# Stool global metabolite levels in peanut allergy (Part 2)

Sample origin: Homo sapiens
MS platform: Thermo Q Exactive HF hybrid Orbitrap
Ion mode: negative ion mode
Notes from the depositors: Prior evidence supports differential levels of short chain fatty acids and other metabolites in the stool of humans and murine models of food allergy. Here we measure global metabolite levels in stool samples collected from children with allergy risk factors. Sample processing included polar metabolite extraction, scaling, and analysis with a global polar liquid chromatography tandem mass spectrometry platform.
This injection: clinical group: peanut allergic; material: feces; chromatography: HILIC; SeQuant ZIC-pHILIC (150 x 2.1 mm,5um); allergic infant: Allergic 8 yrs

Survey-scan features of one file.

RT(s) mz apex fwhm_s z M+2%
412 203.0554 1.5e5 30 - -
412 164.1073 1.2e5 11 - -
412 173.0924 9.7e4 25 - -
412 147.0443 7.6e4 6 - -
412 167.0762 6.5e4 22 - -
412 243.0617 6.3e4 24 - -
412 175.0969 5.2e4 31 - -
414 204.0296 9.1e4 24 - -
414 260.1136 5.5e4 53 - -
414 123.9011 5.0e4 26 - -
416 201.1126 1.8e5 24 - -
416 165.0377 1.4e5 15 - -
416 260.0959 6.0e4 20 - -
416 136.4067 5.6e4 18 - -
416 176.0711 4.3e4 40 - -
416 306.0577 4.2e4 9 - -
417 206.0486 1.8e5 18 - -
417 202.1080 1.2e5 22 - -
417 199.0717 9.6e4 28 - -
417 96.9686 9.5e4 37 - -
417 194.9961 7.9e4 22 - -
417 115.0391 7.9e4 22 - -
417 95.9790 7.4e4 14 - -
417 179.0429 6.9e4 12 - -
417 137.0791 6.7e4 18 - -
417 116.0343 6.2e4 11 - -
417 101.0233 6.2e4 24 - -
417 273.0879 6.1e4 12 - -
417 231.0505 5.9e4 18 - -
417 897.3800 5.0e4 30 - -
417 103.9979 4.4e4 23 - -
417 185.0559 4.1e4 21 - -
417 187.0716 4.1e4 38 - -
417 151.9838 4.0e4 17 - -
417 169.0863 4.0e4 34 - -
419 97.0283 2.7e5 20 - -
419 165.0217 2.3e5 5 - -
419 221.0662 2.1e5 23 - -
419 163.0234 1.8e5 12 - -
419 249.0977 1.1e5 20 - -
419 151.0827 1.1e5 57 - -
419 271.1549 1.0e5 45 - -
419 245.0662 9.5e4 27 - -
419 120.0442 8.5e4 15 - -
419 269.1390 7.3e4 32 - -
419 161.0643 7.1e4 22 - -
419 135.0730 6.8e4 22 - -
419 242.0665 6.5e4 39 - -
419 300.0929 6.4e4 10 - -
419 281.1137 5.4e4 32 - -
419 138.0553 5.4e4 20 - -
419 298.1291 5.4e4 17 - -
419 246.0978 5.1e4 27 - -
419 155.0707 4.9e4 10 - -
419 96.9763 4.5e4 6 - -
419 114.9354 4.5e4 37 - -
419 163.5732 4.4e4 15 - -
419 249.0611 4.1e4 26 - -
419 145.0573 4.1e4 23 - -
420 147.0442 1.9e5 7 - -
420 216.0330 1.1e5 17 - -
420 201.0760 1.1e5 23 - -
420 244.0821 8.9e4 28 - -
420 227.0673 8.5e4 14 - -
420 126.0164 7.7e4 26 - -
420 276.7810 6.5e4 23 3 -
420 256.0824 6.3e4 32 - -
420 235.1695 6.1e4 18 - -
420 183.0404 6.0e4 20 - -
420 195.0656 5.7e4 14 - -
420 415.6749 5.5e4 41 - -
420 226.0714 4.8e4 22 - -
420 203.0921 4.5e4 17 - -
420 344.1346 4.3e4 23 - -
420 241.0716 4.2e4 32 - -
421 233.0661 2.3e5 28 1 -
421 216.0871 1.8e5 25 - -
421 254.0665 1.8e5 15 - -
421 241.0825 1.6e5 20 - -
421 188.0557 1.5e5 20 - -
421 189.0395 1.5e5 14 - -
421 225.0875 1.3e5 33 - -
421 171.0292 1.3e5 14 - -
421 175.0605 1.3e5 31 - -
421 217.0713 1.3e5 28 - -
421 179.0343 1.2e5 23 - -
421 189.0762 1.2e5 20 - -
421 230.1028 1.2e5 23 - -
421 115.0756 1.0e5 22 - -
421 229.0824 9.2e4 35 - -
421 120.0447 8.7e4 20 - -
421 130.0865 8.7e4 26 - -
421 190.0715 8.5e4 20 - -
421 99.0076 8.5e4 17 - -
421 139.0796 8.2e4 14 - -
421 142.4106 7.6e4 20 - -
421 204.0635 7.2e4 12 - -
421 173.0559 6.8e4 17 - -
421 183.0768 6.4e4 49 - -
421 301.0918 6.2e4 12 - -
